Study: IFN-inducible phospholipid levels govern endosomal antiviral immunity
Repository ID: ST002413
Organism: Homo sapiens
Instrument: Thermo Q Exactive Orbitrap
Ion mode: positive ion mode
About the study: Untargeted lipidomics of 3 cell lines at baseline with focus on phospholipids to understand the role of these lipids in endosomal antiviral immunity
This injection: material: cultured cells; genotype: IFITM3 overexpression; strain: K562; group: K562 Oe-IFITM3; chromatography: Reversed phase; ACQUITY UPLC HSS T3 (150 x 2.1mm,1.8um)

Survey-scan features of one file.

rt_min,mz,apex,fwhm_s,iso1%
10.56,217.001,1.4e4,40,-
10.56,227.201,1.2e4,21,-
10.56,249.267,1.2e4,11,-
10.56,797.622,1.1e4,5,-
10.56,624.556,1.1e4,4,-
10.56,134.145,1.0e4,14,-
10.57,784.666,7.1e4,5,56
10.57,224.026,6.5e4,126,-
10.57,684.203,4.2e4,4,68
10.57,646.525,3.2e4,11,43
10.57,835.666,3.1e4,9,-
10.57,664.623,3.0e4,7,-
10.57,225.003,2.6e4,108,-
10.57,691.547,2.4e4,11,-
10.57,809.652,2.3e4,7,-
10.57,227.997,1.6e4,70,-
10.57,177.978,1.2e4,9,-
10.59,686.592,5.9e4,11,40
10.59,225.998,2.4e4,86,-
10.59,234.917,1.3e4,44,-
10.59,225.149,1.1e4,9,-
10.59,220.094,9.6e3,7,-
10.60,313.274,6.9e4,7,-
10.60,617.478,2.7e4,7,40
10.60,473.266,1.0e4,15,-
10.60,199.189,8.4e3,11,-
10.62,141.134,4.9e4,9,-
10.62,790.631,4.4e4,11,43
10.62,127.119,2.2e4,5,-
10.62,201.953,1.8e4,81,-
10.62,175.955,1.1e4,30,-
10.62,347.364,1.1e4,17,-
10.62,133.144,1.1e4,16,-
10.62,812.694,1.1e4,7,-
10.62,213.966,9.3e3,14,-
10.63,617.511,6.4e4,5,34
10.63,577.519,5.2e4,6,-
10.63,339.289,3.2e4,7,-
10.63,169.163,2.4e4,18,-
10.63,974.750,2.1e4,4,-
10.63,227.002,2.0e4,98,-
10.63,816.648,2.0e4,11,70
10.63,304.038,1.9e4,56,-
10.63,244.034,1.8e4,103,-
10.63,614.535,1.6e4,6,-
10.63,651.555,1.3e4,5,-
10.63,163.076,1.1e4,12,-
10.65,256.264,5.4e4,498,-
10.65,127.118,2.5e4,13,-
10.65,669.566,1.8e4,9,-
10.65,199.957,1.8e4,82,-
10.65,578.903,1.3e4,10,-
10.65,231.075,1.3e4,46,-
10.65,786.676,1.1e4,5,-
10.66,643.527,3.6e4,5,-
10.66,210.008,2.8e4,60,-
10.66,603.534,2.5e4,6,-
10.66,155.133,1.3e4,16,-
10.66,236.012,1.3e4,13,-
10.66,159.042,1.3e4,15,-
10.66,188.165,1.2e4,14,-
10.66,238.010,9.2e3,13,-
10.68,155.160,5.1e4,19,-
10.68,268.061,3.4e4,65,-
10.68,789.679,1.9e4,11,-
10.68,132.145,1.1e4,14,-
10.69,668.619,2.3e4,9,64
10.69,441.262,1.3e4,12,-
10.69,665.575,1.3e4,12,-
10.69,243.057,1.2e4,17,-
10.69,328.186,1.1e4,42,-
10.69,728.603,9.8e3,7,-
10.71,600.556,4.0e4,7,49
10.71,565.519,2.5e4,7,-
10.71,605.512,2.5e4,7,-
10.71,678.639,2.4e4,4,-
10.72,801.685,5.0e4,9,52
10.72,202.974,2.9e4,178,-
10.72,660.540,1.3e4,7,-
10.72,225.233,9.2e3,8,-
10.74,596.598,7.6e4,4,45
10.74,224.001,3.7e4,102,-
10.74,698.629,3.1e4,5,-
10.74,626.572,1.6e4,5,-
10.74,220.959,1.1e4,32,-
10.74,154.123,1.1e4,10,-
10.74,420.319,9.1e3,5,-
10.75,633.507,7.5e4,4,51
10.75,540.536,4.6e4,5,-
10.75,758.606,3.3e4,9,61
10.75,712.645,3.0e4,5,-
10.75,411.347,1.5e4,4,-
10.75,235.228,1.5e4,4,-
10.75,306.035,1.1e4,20,-
10.75,128.129,1.1e4,19,-
10.75,218.988,1.1e4,12,-
10.75,199.982,9.1e3,9,-
10.77,155.148,7.5e4,50,-
10.77,141.133,5.3e4,26,-
10.77,169.162,2.8e4,9,-
